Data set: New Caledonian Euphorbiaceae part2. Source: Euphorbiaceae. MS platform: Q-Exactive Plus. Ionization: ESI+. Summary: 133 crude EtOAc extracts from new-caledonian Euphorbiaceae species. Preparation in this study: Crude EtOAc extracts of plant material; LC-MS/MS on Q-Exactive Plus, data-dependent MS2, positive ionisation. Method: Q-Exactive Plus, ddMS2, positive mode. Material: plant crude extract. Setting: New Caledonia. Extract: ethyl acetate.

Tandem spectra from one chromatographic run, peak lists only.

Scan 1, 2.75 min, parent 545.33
strong (>30%): 545.3290
medium (5-30%): 203.0524 364.2532 365.2657 515.3177
weak (<5%): 363.2518 365.2278 366.2682 367.2827 383.2759

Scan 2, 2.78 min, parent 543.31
strong (>30%): 363.2502 543.3140
medium (5-30%): 203.0521 307.1877 381.2618
weak (<5%): 114.0916 364.2547 365.2672 385.1868 513.3045

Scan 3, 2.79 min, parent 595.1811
strong (>30%): 147.0439
medium (5-30%): 119.0492 148.0472 167.0334 189.0542 209.0439 287.0905 309.0751 310.0781 337.0699

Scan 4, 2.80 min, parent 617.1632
strong (>30%): 64.9677 147.0440 373.0685 435.1021 453.1150
medium (5-30%): 321.0743 405.0926 454.1156 466.1001 471.1251

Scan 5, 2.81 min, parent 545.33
strong (>30%): 545.3286
medium (5-30%): 364.2529
weak (<5%): 114.0915 203.0508 363.2487 365.2231 365.2639 367.2813 383.2760 515.3159

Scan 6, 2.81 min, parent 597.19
strong (>30%): 147.0439 148.0473
medium (5-30%): 119.0495 189.0546 209.0441 309.0753 310.0787 337.0692 338.0739 458.1305

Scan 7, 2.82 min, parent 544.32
strong (>30%): 363.2498 364.2542 544.3165
medium (5-30%): 203.0523 333.2402 365.2630 381.2612 382.2652 513.3056 514.3057

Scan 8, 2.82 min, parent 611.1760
strong (>30%): 147.0439 163.0388 209.0442
medium (5-30%): 167.0339 233.0440 287.0917 309.0762 325.0700 337.0715 353.0664

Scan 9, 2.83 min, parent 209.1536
strong (>30%): 165.1272
medium (5-30%): 69.0341 95.0859 107.0858 109.0649 121.1013 123.0805 149.0960 203.9381 209.1529

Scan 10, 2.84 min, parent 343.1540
strong (>30%): 131.0491 137.0596 149.0595 153.0545 163.0751 179.0698
medium (5-30%): 133.0648 147.0438 151.0753 161.0594

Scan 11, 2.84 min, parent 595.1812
strong (>30%): 147.0439
medium (5-30%): 145.0646 167.0337 189.0544 209.0440 287.0901 309.0752 337.0702 457.1264
weak (<5%): 119.0492

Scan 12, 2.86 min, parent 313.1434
strong (>30%): 123.0441 133.0647 137.0596 149.0595
medium (5-30%): 103.0543 105.0700 121.0648 131.0491 145.0647 163.0752
